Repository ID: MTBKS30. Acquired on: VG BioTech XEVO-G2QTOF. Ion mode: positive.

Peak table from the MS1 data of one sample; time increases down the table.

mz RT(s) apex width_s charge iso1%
116.069 767 4.6e2 1 - -
455.123 767 4.6e2 1 - -
392.044 767 3.8e2 2 - -
94.547 767 3.5e2 1 - -
147.951 767 3.2e2 1 - -
485.108 767 3.2e2 1 - -
336.919 767 3.0e2 1 - -
176.010 767 5.9e2 1 - -
353.085 767 4.0e2 1 - -
183.963 767 6.3e2 2 - -
382.927 767 4.6e2 1 - -
134.044 767 3.0e2 1 - -
449.106 767 6.7e2 1 - -
343.918 767 6.1e2 1 - -
290.057 767 3.2e2 1 - -
203.563 767 7.6e2 1 - -
341.896 767 5.2e2 1 - -
282.994 767 3.9e2 1 - -
355.933 767 3.7e2 2 - -
236.992 767 5.5e2 1 - -
279.002 767 4.0e2 1 - -
85.028 767 3.5e2 1 - -
343.927 767 8.1e2 2 - -
449.114 767 6.2e2 2 - -
278.019 767 6.2e2 1 - -
127.039 767 6.2e2 1 - -
145.050 767 4.8e2 1 - -
160.023 767 4.7e2 1 - -
147.077 767 4.6e2 2 - -
221.533 767 4.5e2 1 - -
94.545 767 4.0e2 2 - -
176.966 767 3.8e2 1 - -
201.021 767 3.6e2 1 - -
225.197 767 3.6e2 1 - -
309.014 767 3.5e2 1 - -
221.994 767 3.2e2 1 - -
225.989 767 3.0e2 1 - -
158.984 767 7.8e2 1 - -
174.956 767 6.0e2 1 - -
182.021 767 5.1e2 1 - -
257.940 767 4.9e2 1 - -
315.924 767 3.8e2 1 - -
332.924 767 3.7e2 1 - -
97.029 767 3.4e2 1 - -
218.982 767 3.4e2 1 - -
280.008 767 3.2e2 1 - -
273.894 767 2.9e2 1 - -
251.136 767 5.8e2 1 - -
332.915 767 5.1e2 1 - -
161.022 767 3.7e2 1 - -
144.958 767 3.7e2 1 - -
238.986 767 3.5e2 1 - -
331.045 767 3.4e2 2 - -
257.936 768 4.6e2 1 - -
289.978 768 4.5e2 1 - -
89.007 768 4.5e2 1 - -
304.892 768 4.5e2 2 - -
73.530 768 4.3e2 1 - -
256.914 768 4.2e2 1 - -
95.044 768 4.0e2 2 - -
136.061 768 4.9e2 3 - -
263.894 768 4.7e2 0 - -
226.007 768 4.3e2 1 - -
98.961 768 4.3e2 1 - -
138.980 768 4.2e2 1 - -
334.910 768 3.9e2 1 - -
332.907 768 3.4e2 1 - -
160.028 768 3.1e2 1 - -
147.073 768 3.1e2 1 - -
153.959 768 6.0e2 1 - -
113.518 768 5.1e2 1 - -
236.987 768 3.0e2 1 - -
89.506 768 8.1e2 2 - -
99.512 768 7.4e2 2 - -
180.008 768 5.5e2 1 - -
144.988 768 5.3e2 2 - -
92.008 768 4.3e2 0 - -
100.510 768 4.0e2 1 - -
109.521 768 8.0e2 2 - -
92.502 768 7.6e2 1 - -
203.973 768 5.6e2 1 - -
231.978 768 4.6e2 1 - -
110.520 768 3.6e2 2 - -
99.969 768 7.0e2 1 - -
176.950 768 6.6e2 1 - -
132.531 768 6.5e2 2 - -
117.959 768 5.5e2 2 - -
92.004 768 3.9e2 2 - -
169.974 768 3.8e2 2 - -
160.983 768 3.5e2 4 - -
106.087 768 3.0e2 3 - -
125.986 768 7.1e2 2 - -
81.520 769 3.9e2 1 - -
176.954 769 5.3e2 2 - -
160.980 769 3.1e2 2 - -
179.997 769 3.6e2 1 - -
153.955 769 3.6e2 1 - -
102.033 769 5.9e2 3 - -
145.959 769 3.8e2 1 - -
138.980 769 3.6e2 0 - -
